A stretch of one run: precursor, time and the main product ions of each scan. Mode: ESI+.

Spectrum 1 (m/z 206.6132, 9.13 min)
85.099; 3
110.997; 4
121.092; 4
125.991; 5
134.044; 4
135.117; 5
143.998; 6
147.052; 5
160.084; 4
161.039; 5
163.088; 4
163.810; 4
164.103; 4
166.055; 4
169.023; 5
172.098; 4
174.101; 5
177.047; 4
181.112; 10
182.090; 5
186.100; 14
187.075; 4
195.103; 84
196.111; 5
200.148; 4
202.112; 4
203.126; 4
204.109; 100

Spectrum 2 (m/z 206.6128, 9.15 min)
79.053; 7
95.083; 6
98.064; 5
106.031; 8
128.979; 5
135.077; 5
138.992; 4
143.999; 8
146.975; 5
147.055; 4
149.011; 5
151.092; 5
162.006; 10
164.108; 5
167.021; 21
174.085; 5
177.107; 5
178.078; 6
179.131; 6
186.109; 8
190.114; 5
195.066; 5
195.105; 42
197.102; 5
203.131; 5
204.110; 100
204.222; 5
205.108; 9

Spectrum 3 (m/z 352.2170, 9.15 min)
93.071; 8
95.085; 10
112.029; 8
123.116; 5
124.087; 5
131.002; 9
133.103; 6
149.013; 16
165.006; 5
167.024; 9
172.102; 9
186.094; 12
195.102; 18
203.028; 5
204.110; 32
213.115; 5
221.028; 5
221.042; 5
229.084; 5
232.123; 23
295.158; 6
297.165; 5
331.222; 6
333.244; 14
334.238; 6
350.168; 8
350.262; 23
352.219; 100

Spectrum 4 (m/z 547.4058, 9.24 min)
264.090; 3
290.900; 3
293.179; 9
311.191; 100
312.194; 16
313.193; 5
329.200; 100
330.204; 18
547.405; 40

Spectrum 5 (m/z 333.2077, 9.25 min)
93.070; 13
125.090; 10
135.115; 11
139.114; 20
149.025; 11
149.061; 44
165.170; 17
172.047; 16
172.956; 14
174.999; 14
175.153; 10
181.001; 12
196.131; 12
198.962; 18
219.214; 48
237.221; 45
239.239; 17
245.119; 18
257.186; 14
293.186; 43
296.703; 18
311.190; 100
312.195; 30
315.202; 20
321.232; 18
329.202; 95
331.209; 27
333.212; 33

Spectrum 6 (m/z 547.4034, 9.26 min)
166.096; 7
167.119; 4
168.090; 5
181.083; 5
189.049; 7
193.090; 6
194.097; 6
290.900; 5
293.177; 14
310.180; 8
311.190; 95
312.195; 10
314.103; 7
319.899; 4
329.200; 100
330.204; 18
330.308; 5
341.136; 6
350.128; 8
387.104; 5
399.377; 5
405.095; 5
443.257; 5
501.227; 4
529.399; 6
536.995; 6
545.387; 6
547.406; 38

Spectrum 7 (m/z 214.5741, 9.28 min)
84.961; 6
128.059; 5
131.081; 5
153.045; 11
161.036; 5
163.011; 11
165.072; 6
168.016; 12
170.040; 17
176.096; 6
182.051; 9
183.083; 6
184.033; 10
185.063; 6
189.077; 6
191.047; 14
193.058; 10
197.043; 16
203.066; 100
204.060; 14
206.123; 7
207.041; 7
207.973; 7
209.094; 6
212.002; 7
212.072; 62
213.049; 9
213.074; 6

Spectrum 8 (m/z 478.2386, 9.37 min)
101.072; 3
182.097; 3
206.099; 3
213.057; 6
220.111; 7
234.130; 9
235.135; 12
236.140; 6
250.160; 100
251.162; 12
252.174; 9
316.206; 18
317.209; 5
342.111; 5
353.304; 5
407.150; 4
422.172; 8
478.240; 38

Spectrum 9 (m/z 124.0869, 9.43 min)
84.955; 5
124.087; 100

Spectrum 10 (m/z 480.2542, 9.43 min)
101.073; 18
181.091; 22
182.102; 13
196.116; 16
198.118; 10
201.055; 11
213.055; 15
229.078; 16
247.014; 9
251.069; 72
251.161; 9
252.173; 100
253.178; 11
269.064; 10
269.089; 9
321.108; 9
322.229; 12
342.104; 10
353.310; 30
368.135; 9
408.825; 9
424.193; 30
425.198; 19
439.357; 9
461.323; 9
465.340; 11
467.297; 9
480.261; 31

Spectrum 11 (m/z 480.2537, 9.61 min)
158.106; 9
168.081; 11
169.059; 9
181.091; 20
182.098; 9
196.114; 16
198.127; 9
209.067; 11
239.064; 11
250.159; 16
251.069; 49
251.100; 10
252.174; 100
253.180; 9
269.075; 9
303.077; 10
304.138; 9
307.180; 10
318.228; 12
345.220; 10
353.309; 13
358.098; 9
412.204; 10
424.189; 45
425.193; 10
462.187; 9
474.983; 9
480.256; 36

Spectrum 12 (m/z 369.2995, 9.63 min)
111.068; 9
139.085; 7
155.042; 7
158.925; 6
166.989; 6
173.138; 6
192.961; 7
197.060; 7
243.059; 6
254.139; 9
265.142; 6
269.938; 6
272.152; 8
292.901; 6
298.945; 6
300.876; 6
303.238; 8
315.897; 7
324.373; 10
336.650; 6
341.419; 14
345.061; 6
351.289; 6
358.230; 7
360.018; 8
365.069; 6
367.154; 7
369.300; 100

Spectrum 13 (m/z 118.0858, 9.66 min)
76.932; 9
118.087; 100

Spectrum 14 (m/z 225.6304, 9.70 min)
81.067; 9
110.975; 13
119.085; 6
127.062; 7
128.988; 6
139.991; 8
146.067; 10
147.001; 7
147.046; 6
163.942; 10
174.117; 7
178.207; 10
182.114; 9
190.065; 9
191.122; 18
192.130; 7
194.969; 9
196.113; 53
202.134; 11
202.891; 6
204.992; 7
205.119; 100
212.862; 7
213.050; 15
214.124; 80
214.241; 10
216.795; 7
221.161; 8

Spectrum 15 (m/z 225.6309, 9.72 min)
81.069; 12
91.060; 8
95.085; 15
110.973; 9
117.980; 10
125.087; 7
139.050; 7
143.073; 7
145.053; 7
156.981; 8
157.111; 8
162.946; 7
165.114; 8
169.098; 8
174.120; 14
178.116; 9
182.043; 9
183.034; 10
187.104; 15
191.124; 16
196.115; 20
198.117; 7
203.899; 8
205.118; 85
205.816; 10
211.120; 9
214.123; 100
223.130; 8

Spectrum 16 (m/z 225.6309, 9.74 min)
79.053; 10
80.058; 8
83.066; 9
105.069; 11
114.926; 11
128.995; 14
141.982; 9
151.006; 12
151.152; 10
165.109; 11
170.077; 10
173.048; 12
173.215; 14
176.044; 9
179.983; 21
182.118; 9
184.102; 15
185.115; 9
187.108; 13
189.123; 18
191.025; 11
191.117; 12
196.112; 56
205.082; 24
205.120; 100
206.124; 14
214.122; 70
221.148; 10

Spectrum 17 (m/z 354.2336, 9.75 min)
83.085; 16
85.100; 7
90.976; 8
95.085; 6
96.086; 8
97.984; 10
109.101; 6
114.971; 7
121.069; 6
128.982; 7
159.115; 6
160.121; 7
169.081; 7
169.103; 10
171.120; 7
182.939; 7
194.127; 6
196.117; 23
214.125; 14
247.133; 8
259.178; 7
303.066; 10
305.067; 8
317.251; 7
325.204; 8
331.301; 17
349.217; 7
354.231; 100

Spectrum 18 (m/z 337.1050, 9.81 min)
83.085; 9
140.993; 10
175.035; 9
176.992; 11
184.074; 8
193.978; 11
218.081; 12
226.051; 12
243.905; 7
246.149; 11
250.938; 11
260.086; 17
265.133; 15
275.109; 8
277.142; 9
287.047; 8
291.091; 20
300.806; 9
304.831; 10
304.983; 10
306.095; 14
308.906; 25
310.076; 11
313.871; 12
315.119; 10
317.229; 8
317.251; 12
337.106; 100

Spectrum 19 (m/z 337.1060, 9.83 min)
102.972; 6
115.963; 6
125.132; 8
162.915; 7
177.047; 9
181.088; 8
185.133; 5
217.043; 8
229.079; 9
238.044; 6
249.191; 6
250.924; 10
272.174; 7
272.881; 7
273.893; 8
284.852; 10
287.072; 7
294.918; 6
297.320; 5
305.083; 10
312.374; 7
328.193; 9
333.078; 12
333.898; 11
334.969; 7
335.186; 6
337.106; 100

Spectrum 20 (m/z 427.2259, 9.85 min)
109.102; 6
173.061; 5
187.042; 6
198.124; 5
228.081; 6
229.086; 7
241.084; 5
244.081; 5
254.127; 5
264.903; 5
283.096; 7
284.142; 5
297.146; 13
306.157; 5
323.156; 5
325.144; 12
328.862; 5
332.929; 5
339.163; 15
340.150; 7
350.927; 5
358.037; 8
381.014; 5
381.207; 100
382.220; 14
406.110; 6
413.689; 5
427.227; 44

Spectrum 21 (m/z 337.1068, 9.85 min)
88.952; 12
105.070; 14
106.038; 16
195.068; 10
197.117; 11
211.070; 11
219.169; 6
229.089; 8
233.873; 15
258.908; 14
271.897; 9
286.171; 9
300.270; 9
302.878; 10
313.051; 10
314.883; 10
331.212; 7
332.885; 8
334.126; 11
337.108; 100

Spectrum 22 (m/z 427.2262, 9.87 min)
101.066; 9
181.091; 17
185.060; 9
213.095; 13
227.178; 14
229.086; 12
230.857; 14
231.070; 9
242.036; 10
248.149; 11
267.158; 9
273.124; 10
283.097; 25
286.156; 9
313.155; 13
321.148; 11
322.889; 10
339.159; 17
339.193; 15
343.212; 11
378.820; 10
379.066; 9
381.206; 100
382.218; 15
398.349; 9
398.915; 16
407.943; 11
424.377; 10

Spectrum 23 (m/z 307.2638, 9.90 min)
95.086; 32
121.100; 10
145.015; 11
147.036; 15
159.113; 10
170.047; 13
175.113; 11
177.044; 14
185.135; 12
188.113; 11
202.894; 26
203.039; 11
209.152; 11
212.062; 16
215.135; 16
223.165; 10
229.090; 24
238.913; 10
247.041; 11
257.178; 14
264.114; 11
265.164; 22
272.085; 14
275.081; 13
276.860; 12
286.683; 11
297.183; 11
307.260; 100

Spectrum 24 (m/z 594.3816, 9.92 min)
120.081; 3
152.066; 2
212.112; 3
237.134; 4
297.687; 3
311.710; 3
317.096; 2
333.131; 2
337.110; 4
367.717; 3
410.743; 3
431.193; 4
435.123; 3
445.205; 4
460.226; 3
467.290; 6
488.248; 3
489.803; 3
505.209; 4
533.252; 4
533.266; 4
534.258; 4
537.846; 3
585.371; 3
586.895; 6
587.414; 3
592.656; 4
594.375; 100

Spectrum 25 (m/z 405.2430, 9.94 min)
95.084; 10
107.085; 7
131.050; 11
135.113; 7
163.148; 34
187.041; 7
189.055; 78
190.057; 13
199.038; 7
203.069; 19
203.178; 7
213.056; 7
229.089; 17
243.101; 17
255.103; 100
256.109; 8
267.102; 13
269.116; 50
270.122; 7
271.129; 10
281.114; 20
295.137; 25
296.136; 6
297.150; 7
309.147; 8
323.166; 14
335.132; 7
405.243; 61

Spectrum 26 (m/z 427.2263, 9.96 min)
115.021; 3
149.134; 4
240.920; 4
265.082; 9
268.900; 4
269.040; 5
283.103; 4
298.885; 4
313.146; 18
327.192; 4
332.222; 3
339.887; 8
341.851; 5
358.911; 4
378.057; 3
379.057; 4
379.682; 5
379.823; 3
381.202; 4
389.211; 3
393.089; 3
396.259; 3
396.758; 4
419.864; 3
424.237; 4
424.717; 5
425.260; 4
427.224; 100

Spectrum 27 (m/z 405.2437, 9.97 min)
121.095; 7
121.878; 7
131.050; 22
135.115; 9
145.067; 10
147.040; 8
159.045; 8
163.147; 42
189.056; 100
191.109; 8
199.039; 8
203.072; 17
204.077; 14
229.090; 9
243.103; 27
255.104; 64
256.079; 8
256.103; 29
269.118; 49
270.119; 11
271.129; 13
279.123; 8
281.118; 32
283.139; 8
323.171; 10
335.134; 7
403.233; 12
405.241; 47

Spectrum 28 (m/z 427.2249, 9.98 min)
109.067; 9
113.035; 9
119.084; 8
163.149; 11
173.001; 10
189.932; 9
210.130; 9
218.775; 12
248.949; 10
265.085; 13
268.062; 11
288.929; 18
306.193; 11
313.110; 10
324.185; 10
363.950; 10
368.864; 10
378.905; 10
381.205; 13
382.368; 9
386.136; 12
389.219; 10
393.209; 9
397.373; 11
399.848; 10
412.050; 10
413.326; 13
427.228; 100

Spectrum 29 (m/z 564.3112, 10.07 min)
167.071; 6
169.096; 6
184.110; 11
189.064; 7
191.909; 9
198.067; 8
201.132; 9
221.179; 7
243.130; 10
245.091; 14
271.095; 9
273.149; 7
287.129; 24
302.986; 7
311.307; 7
313.077; 7
313.145; 100
313.216; 10
314.151; 11
331.214; 10
333.264; 9
337.105; 40
345.769; 7
353.149; 7
404.169; 6
454.250; 17
541.295; 7
564.317; 69

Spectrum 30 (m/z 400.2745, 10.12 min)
81.068; 4
93.070; 3
95.086; 5
109.101; 3
127.040; 4
129.021; 3
145.101; 3
146.995; 3
149.016; 4
151.148; 3
185.131; 3
191.144; 4
228.136; 4
253.161; 3
273.140; 5
289.252; 4
299.210; 3
317.247; 8
318.247; 5
319.264; 3
321.208; 5
322.214; 4
324.070; 3
335.254; 18
336.262; 6
381.310; 3
391.219; 3
400.275; 100

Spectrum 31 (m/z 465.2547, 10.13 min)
80.950; 10
84.910; 6
109.100; 7
112.991; 15
131.003; 15
148.997; 7
149.013; 11
167.027; 8
172.025; 9
175.032; 6
183.043; 7
190.205; 8
227.049; 6
289.017; 6
321.210; 23
337.373; 6
339.221; 16
358.246; 7
393.223; 6
394.243; 9
401.276; 8
410.253; 7
419.188; 8
419.246; 34
419.778; 8
421.009; 7
431.805; 6
465.257; 100

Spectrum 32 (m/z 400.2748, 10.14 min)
98.107; 6
112.993; 12
123.116; 10
141.079; 5
149.129; 6
157.012; 5
158.965; 5
162.135; 5
183.125; 6
191.108; 5
191.143; 5
204.775; 5
223.104; 5
228.138; 6
275.242; 5
281.223; 7
311.278; 5
317.246; 27
321.210; 6
333.953; 5
335.261; 25
336.260; 6
337.205; 7
338.217; 7
355.214; 6
359.215; 6
373.202; 6
400.276; 100

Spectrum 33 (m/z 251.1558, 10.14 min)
95.088; 3
128.988; 8
131.001; 5
133.107; 4
136.040; 3
139.021; 4
146.998; 13
149.009; 6
153.054; 4
167.072; 3
168.082; 3
172.075; 3
179.168; 5
204.043; 4
209.959; 5
210.125; 4
216.745; 4
219.134; 50
219.229; 3
220.138; 4
228.140; 100
229.139; 10
230.870; 3
237.100; 4

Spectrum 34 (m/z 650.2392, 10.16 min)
104.921; 5
163.939; 5
171.810; 8
183.132; 5
248.146; 10
249.144; 6
266.158; 11
268.166; 5
284.047; 6
298.112; 5
310.111; 30
311.115; 8
321.111; 5
322.106; 6
324.089; 8
324.877; 5
338.103; 27
340.121; 28
364.971; 6
376.337; 7
503.188; 5
536.249; 7
559.174; 5
624.025; 6
632.269; 6
647.249; 7
648.450; 5
650.236; 100

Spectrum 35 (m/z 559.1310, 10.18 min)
92.053; 1
223.066; 2
225.065; 5
226.050; 2
227.045; 1
229.048; 2
259.101; 2
273.048; 2
300.073; 1
357.079; 3
359.044; 1
373.109; 3
374.100; 2
461.143; 2
476.138; 2
484.978; 2
487.278; 2
490.081; 2
496.500; 2
497.144; 2
500.749; 2
508.788; 2
514.127; 2
520.193; 2
531.209; 2
544.496; 2
557.313; 4
559.132; 100

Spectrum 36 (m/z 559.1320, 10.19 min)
85.044; 1
135.121; 1
161.133; 1
207.037; 1
223.067; 1
224.067; 2
225.042; 1
225.063; 1
228.055; 1
298.075; 1
300.067; 1
301.073; 1
355.064; 1
357.079; 1
371.102; 2
372.095; 1
373.099; 4
374.099; 2
390.363; 1
401.121; 1
419.710; 1
499.267; 1
512.010; 1
556.053; 1
556.201; 1
557.309; 2
557.346; 1
559.131; 100

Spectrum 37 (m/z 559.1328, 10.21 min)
178.057; 1
223.065; 2
224.069; 1
225.044; 1
226.043; 1
287.007; 1
299.061; 1
301.066; 1
346.109; 1
356.067; 1
357.065; 2
371.104; 1
372.096; 2
373.100; 4
374.101; 1
481.053; 1
519.037; 1
557.314; 1
559.131; 100

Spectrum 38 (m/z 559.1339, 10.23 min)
112.992; 1
158.091; 1
164.025; 1
213.016; 1
224.058; 3
225.066; 3
229.086; 1
233.073; 1
267.996; 2
299.082; 1
300.065; 1
301.181; 1
357.079; 2
359.055; 2
371.099; 2
372.103; 2
373.111; 6
386.458; 1
423.163; 2
454.354; 1
475.244; 2
489.731; 1
499.310; 2
515.188; 1
519.001; 1
533.186; 1
557.309; 1
559.134; 100

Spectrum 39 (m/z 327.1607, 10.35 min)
136.076; 3
175.072; 4
183.086; 4
197.098; 6
201.060; 4
203.093; 3
209.097; 3
213.056; 6
217.035; 4
225.093; 3
235.866; 4
235.890; 4
239.071; 17
241.053; 7
253.083; 7
255.068; 6
256.898; 4
259.101; 11
267.267; 3
269.112; 6
271.099; 17
273.104; 5
285.124; 3
297.112; 11
298.115; 9
309.188; 4
311.130; 4
327.164; 100

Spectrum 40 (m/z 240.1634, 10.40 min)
82.980; 6
84.089; 9
95.065; 6
95.084; 6
97.029; 9
109.102; 25
110.104; 6
111.114; 8
116.987; 7
119.002; 6
123.115; 15
124.135; 7
131.002; 67
149.012; 79
151.021; 6
155.088; 7
167.021; 44
169.029; 6
172.029; 6
208.144; 21
217.146; 100
218.148; 13
219.936; 6
219.975; 6
226.113; 15
226.150; 99
227.162; 9
238.157; 8

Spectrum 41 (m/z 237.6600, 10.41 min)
81.072; 7
85.078; 10
86.971; 7
95.085; 7
96.093; 10
111.082; 9
123.117; 6
130.977; 6
131.003; 40
133.106; 9
149.012; 13
167.022; 27
168.074; 6
178.096; 6
185.038; 7
190.031; 6
196.070; 6
196.097; 6
208.146; 21
217.150; 40
218.153; 12
226.152; 100
226.768; 4

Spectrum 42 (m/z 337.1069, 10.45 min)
129.067; 8
149.013; 7
170.997; 8
203.173; 8
230.091; 11
259.096; 6
269.055; 6
287.087; 7
288.906; 8
291.915; 10
313.848; 8
326.407; 4
335.153; 4
337.107; 100

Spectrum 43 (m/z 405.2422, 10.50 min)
112.101; 3
132.017; 2
157.051; 2
169.069; 2
172.049; 2
174.069; 2
175.078; 2
175.148; 3
176.045; 3
200.075; 2
211.078; 3
212.082; 3
213.095; 4
227.071; 7
228.069; 4
235.158; 3
243.101; 35
245.112; 2
282.119; 3
345.239; 2
347.677; 3
348.113; 3
350.833; 3
357.187; 3
365.235; 3
392.712; 4
403.191; 5
405.241; 100

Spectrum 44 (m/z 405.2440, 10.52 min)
141.968; 4
145.103; 3
153.124; 3
187.110; 3
189.035; 3
197.059; 4
203.034; 3
215.105; 3
243.073; 4
243.102; 38
244.105; 6
263.886; 3
281.120; 5
282.138; 3
290.167; 3
302.891; 3
311.130; 4
323.979; 4
325.064; 4
332.186; 3
339.975; 3
345.198; 3
357.278; 3
359.791; 4
360.721; 3
374.795; 3
403.182; 4
405.241; 100

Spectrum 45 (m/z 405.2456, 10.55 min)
181.089; 7
226.054; 7
227.063; 8
243.064; 7
243.100; 27
244.080; 13
283.130; 9
286.070; 9
301.005; 9
313.159; 13
320.829; 9
323.157; 7
323.951; 7
335.139; 10
336.835; 11
351.984; 10
352.025; 11
352.875; 9
356.158; 9
358.807; 7
362.198; 8
364.078; 8
380.858; 8
383.761; 9
384.873; 13
398.844; 10
403.180; 7
405.243; 100

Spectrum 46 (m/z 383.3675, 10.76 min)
91.051; 24
97.028; 18
121.104; 24
127.081; 26
133.099; 31
137.136; 30
147.121; 35
148.884; 22
161.129; 24
184.078; 18
186.060; 23
189.157; 20
214.148; 19
215.043; 23
221.234; 20
249.059; 23
252.122; 24
257.086; 34
258.083; 22
262.868; 19
270.914; 18
281.211; 19
313.141; 85
319.264; 45
337.270; 25
379.070; 27
381.206; 32
383.363; 100

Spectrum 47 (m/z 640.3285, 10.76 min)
122.061; 9
147.040; 7
150.053; 13
166.052; 68
167.053; 15
171.014; 9
187.149; 8
203.071; 45
204.075; 16
256.147; 11
263.123; 8
267.156; 8
270.876; 7
312.845; 7
314.112; 7
323.320; 7
328.192; 15
360.840; 11
396.255; 100
397.257; 17
398.265; 13
431.802; 8
441.657; 9
494.864; 8
507.807; 7
510.133; 9
551.105; 9
640.326; 97

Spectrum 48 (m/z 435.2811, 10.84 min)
106.040; 16
118.132; 14
130.067; 10
157.002; 32
157.047; 10
176.986; 11
181.091; 10
196.114; 21
212.146; 11
212.956; 10
232.111; 13
252.134; 10
252.177; 100
257.107; 19
262.158; 16
273.965; 10
299.109; 10
299.883; 10
305.139; 18
321.145; 10
336.165; 10
356.838; 12
369.396; 15
379.219; 57
380.216; 29
398.848; 22
410.281; 12
435.278; 57

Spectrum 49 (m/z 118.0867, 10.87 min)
104.016; 6
118.086; 100

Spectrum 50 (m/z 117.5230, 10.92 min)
94.936; 100
96.017; 72

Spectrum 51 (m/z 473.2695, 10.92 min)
134.095; 4
161.057; 4
167.035; 4
173.059; 6
197.074; 6
202.993; 4
203.035; 5
203.054; 4
215.070; 6
217.023; 4
217.050; 6
243.102; 6
246.079; 4
257.085; 20
259.100; 16
260.112; 6
269.084; 5
271.096; 18
288.700; 4
313.144; 100
314.144; 18
351.864; 5
375.093; 4
387.873; 4
417.208; 18
418.224; 6
427.770; 4
473.270; 55

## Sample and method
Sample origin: Citrus sinensis
Acquired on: maXis 4G
Preparation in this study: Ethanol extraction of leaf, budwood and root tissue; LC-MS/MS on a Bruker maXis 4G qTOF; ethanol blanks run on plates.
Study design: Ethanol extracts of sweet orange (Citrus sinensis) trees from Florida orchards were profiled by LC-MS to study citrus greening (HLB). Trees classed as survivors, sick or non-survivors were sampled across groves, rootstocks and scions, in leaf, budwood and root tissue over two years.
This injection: strain: Hamlin scion; disease rating: 1; genotype: rootstock Swingle; setting: orchard grove; material: Roots; extract: ethanol
Study: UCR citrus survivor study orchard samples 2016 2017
